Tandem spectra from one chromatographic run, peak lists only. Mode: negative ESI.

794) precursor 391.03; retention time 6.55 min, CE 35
191.03	9
215.95	26
216.92	100
218.01	7
372.97	9

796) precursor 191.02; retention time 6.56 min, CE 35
110.91	100
112.02	5
172.88	21

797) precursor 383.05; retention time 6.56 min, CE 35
190.99	100

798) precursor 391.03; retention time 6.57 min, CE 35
191.04	7
216.01	27
216.90	100
217.92	7
373.03	9

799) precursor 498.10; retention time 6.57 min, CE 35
178.95	4
190.88	100
210.14	5
254.01	25
271.98	20
273.06	4
305.97	22
336.99	8
368.13	4
444.99	4
462.97	43
464.06	7
479.04	16
479.89	7

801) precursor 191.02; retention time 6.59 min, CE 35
110.89	100
111.97	5
172.88	22

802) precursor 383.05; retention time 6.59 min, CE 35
190.92	100

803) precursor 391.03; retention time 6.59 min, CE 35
190.97	11
215.94	22
216.93	100
217.98	7
372.93	7

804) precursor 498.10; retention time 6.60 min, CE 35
191.02	100
210.11	5
253.95	24
272.01	23
306.00	27
337.01	5
392.71	11
445.12	5
463.02	42
464.10	10
478.93	15
479.85	7

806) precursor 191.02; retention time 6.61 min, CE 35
110.91	100
111.97	6
172.90	22

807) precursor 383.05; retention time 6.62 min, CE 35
190.89	100

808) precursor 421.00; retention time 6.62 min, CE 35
190.92	100
402.78	7

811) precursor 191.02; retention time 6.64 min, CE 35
110.94	100
111.98	7
172.92	21

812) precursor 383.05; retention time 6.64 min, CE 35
190.97	100

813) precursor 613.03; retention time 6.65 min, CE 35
420.90	100

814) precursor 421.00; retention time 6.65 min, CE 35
190.99	100
402.85	9

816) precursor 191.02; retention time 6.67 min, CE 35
110.91	100
112.00	6
172.97	23

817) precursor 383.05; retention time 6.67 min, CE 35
191.00	100

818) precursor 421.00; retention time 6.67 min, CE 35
190.92	100
402.91	7

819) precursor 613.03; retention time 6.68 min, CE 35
420.89	100

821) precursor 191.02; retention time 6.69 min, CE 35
110.90	100
111.88	5
172.96	25

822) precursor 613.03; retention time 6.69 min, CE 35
420.84	100

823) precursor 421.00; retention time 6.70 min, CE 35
190.91	100
402.79	7

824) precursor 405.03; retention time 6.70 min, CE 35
190.88	100
191.96	5
386.91	13

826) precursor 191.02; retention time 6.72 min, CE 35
110.91	100
111.92	5
172.91	22

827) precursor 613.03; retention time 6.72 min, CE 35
420.83	100

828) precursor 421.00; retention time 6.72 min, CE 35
190.92	100
402.83	6

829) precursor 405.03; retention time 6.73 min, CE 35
190.96	100
191.96	5
386.89	14

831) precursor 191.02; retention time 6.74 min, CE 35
110.93	100
111.94	5
172.93	27

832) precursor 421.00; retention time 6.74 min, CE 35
190.92	100
402.90	8
